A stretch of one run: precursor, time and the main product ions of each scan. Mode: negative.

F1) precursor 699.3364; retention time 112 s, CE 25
strong (>30%): 102.9556
medium (5-30%): 112.9839 147.0434 193.1034 237.9250 250.0404 287.1784 310.8990 337.3779 495.4202 498.8176

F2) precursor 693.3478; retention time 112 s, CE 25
strong (>30%): 96.9683 164.9556
medium (5-30%): 97.4754 169.5201 251.4138 400.4988 580.9154

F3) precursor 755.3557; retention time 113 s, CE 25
strong (>30%): 115.9192 158.9749
medium (5-30%): 83.0021 96.8840 228.7958 303.0457

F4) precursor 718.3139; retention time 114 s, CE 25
strong (>30%): 342.0087 613.2985 658.2929
medium (5-30%): 289.3150 400.8327 505.6883 558.8952

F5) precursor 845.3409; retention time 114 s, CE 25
strong (>30%): 112.9846
medium (5-30%): 117.0599 180.9728 181.0086 199.2280 248.9609 267.7305 270.3377 535.7338

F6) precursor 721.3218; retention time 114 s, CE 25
strong (>30%): 90.9318 146.9227
medium (5-30%): 102.9320 131.1723 192.9286 242.0797 334.1084 509.1605

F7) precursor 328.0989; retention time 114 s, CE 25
strong (>30%): 99.9242 116.9271 133.1002 302.1188
medium (5-30%): 115.9186 239.7700

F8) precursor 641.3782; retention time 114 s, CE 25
strong (>30%): 112.9844

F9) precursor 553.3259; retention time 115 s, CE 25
strong (>30%): 288.2927 485.3372
medium (5-30%): 77.0829 91.0768 168.9546 196.0375

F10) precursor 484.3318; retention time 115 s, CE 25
strong (>30%): 287.2864 484.3328
medium (5-30%): 196.0379
weak (<5%): 233.1024 329.9442

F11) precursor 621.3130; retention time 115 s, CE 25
strong (>30%): 288.2933 485.3390
medium (5-30%): 103.0698 198.2080

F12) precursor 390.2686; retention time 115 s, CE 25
strong (>30%): 390.2684
medium (5-30%): 78.8925 136.0412 163.1279 165.1481 199.7796 361.2234

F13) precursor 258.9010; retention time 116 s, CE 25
strong (>30%): 200.8584
medium (5-30%): 99.9245
weak (<5%): 156.1552 215.8153

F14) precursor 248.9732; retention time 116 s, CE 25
strong (>30%): 248.9731
weak (<5%): 248.9192 249.0263

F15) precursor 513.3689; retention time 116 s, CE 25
strong (>30%): 288.2926
medium (5-30%): 224.0690 513.3690
weak (<5%): 242.0798

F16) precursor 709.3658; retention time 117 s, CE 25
strong (>30%): 112.9844
medium (5-30%): 180.9722 626.7288
weak (<5%): 92.0990 392.3314 469.0780 513.3709

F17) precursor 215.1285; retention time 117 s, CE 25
strong (>30%): 125.8720 215.1283
medium (5-30%): 75.0070 77.0644 120.9209 157.8623 178.9019 197.1185

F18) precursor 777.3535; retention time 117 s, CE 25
strong (>30%): 112.9845
medium (5-30%): 180.9724 577.6968 690.7520

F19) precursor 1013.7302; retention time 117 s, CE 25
strong (>30%): 288.2928 485.3387
medium (5-30%): 748.3605 934.5187 948.0850

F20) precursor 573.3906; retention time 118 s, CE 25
strong (>30%): 288.2926 513.3691
medium (5-30%): 224.0692
weak (<5%): 288.3262

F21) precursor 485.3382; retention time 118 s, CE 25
strong (>30%): 288.2926 485.3378
medium (5-30%): 196.0375
weak (<5%): 214.0486

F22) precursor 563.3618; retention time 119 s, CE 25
strong (>30%): 97.4800 288.2924 513.3712
medium (5-30%): 80.7594 85.6907 115.7550 120.0351 162.6457

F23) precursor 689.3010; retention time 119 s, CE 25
strong (>30%): 288.2924 485.3385
medium (5-30%): 102.0900 196.0385 370.8708 507.3118 553.3242

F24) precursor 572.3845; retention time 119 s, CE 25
strong (>30%): 287.2863 512.3639
medium (5-30%): 117.8517 146.9149 170.0576 350.8589 486.3542

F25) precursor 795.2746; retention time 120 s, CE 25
strong (>30%): 100.9323 115.9195 158.9746
weak (<5%): 128.8283 152.8515 180.1965 560.3995 678.9443 758.8171

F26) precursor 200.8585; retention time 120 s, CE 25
strong (>30%): 200.8589
medium (5-30%): 99.9245
weak (<5%): 97.0277 105.0038 115.9194 139.1119 156.8937 157.0864 183.1026

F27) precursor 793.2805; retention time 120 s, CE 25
strong (>30%): 98.9376 109.0781 113.9248 156.9795 309.8610 476.5070 586.6155

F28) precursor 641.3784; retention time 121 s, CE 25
strong (>30%): 112.9844
medium (5-30%): 127.1177 149.8940 155.0785 162.8673 243.2903 370.0922 389.3574

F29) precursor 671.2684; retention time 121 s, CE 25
strong (>30%): 97.4765 671.2665
medium (5-30%): 103.4254 133.4526 157.9076 620.8601

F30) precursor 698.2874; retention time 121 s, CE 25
strong (>30%): 99.9375 384.7776 404.0901 565.2404

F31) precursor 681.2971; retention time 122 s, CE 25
strong (>30%): 681.2980
medium (5-30%): 96.7449 97.4790 116.5029 137.8840 653.2994

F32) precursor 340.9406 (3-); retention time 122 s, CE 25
strong (>30%): 115.9195 158.9745 222.8404 297.2439
medium (5-30%): 84.7136 98.9346 100.9318 106.1803 122.6077 242.7767 451.3563 589.3305 764.2739 787.2234

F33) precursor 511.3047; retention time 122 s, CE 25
strong (>30%): 283.2632 511.3000
medium (5-30%): 158.9763 176.9437 494.3147

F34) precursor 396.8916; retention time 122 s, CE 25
strong (>30%): 116.1178 132.9433 146.9224 163.0739 192.9287 315.0853

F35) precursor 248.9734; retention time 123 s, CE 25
strong (>30%): 248.9732
weak (<5%): 112.9843

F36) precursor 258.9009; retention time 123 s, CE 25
strong (>30%): 200.8585
medium (5-30%): 99.9244
weak (<5%): 146.9375 170.1367 200.8307

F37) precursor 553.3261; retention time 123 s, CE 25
strong (>30%): 288.2934 485.3387
medium (5-30%): 97.4749 97.4813 141.5859 179.2497 182.2417 508.8712

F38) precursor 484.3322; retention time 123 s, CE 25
strong (>30%): 287.2861
medium (5-30%): 127.0757 151.0649 203.0587 390.3840 484.3318

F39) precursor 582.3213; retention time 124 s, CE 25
strong (>30%): 91.8656 96.9645 174.9532 313.2469 357.2795 430.7991

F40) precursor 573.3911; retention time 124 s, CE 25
strong (>30%): 288.2926 513.3690
medium (5-30%): 224.0688
weak (<5%): 135.8338 165.0373 446.3044

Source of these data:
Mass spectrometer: Thermo Q Exactive Orbitrap
This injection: run type: pooled QC; method: negative ion mode; sample source: Renal cancer cells (RCC4) Factor Value[Ion; chromatography: Reversed phase; ACQUITY UPLC CSH C18 (150 x 2.1mm,1.7um)
Dataset: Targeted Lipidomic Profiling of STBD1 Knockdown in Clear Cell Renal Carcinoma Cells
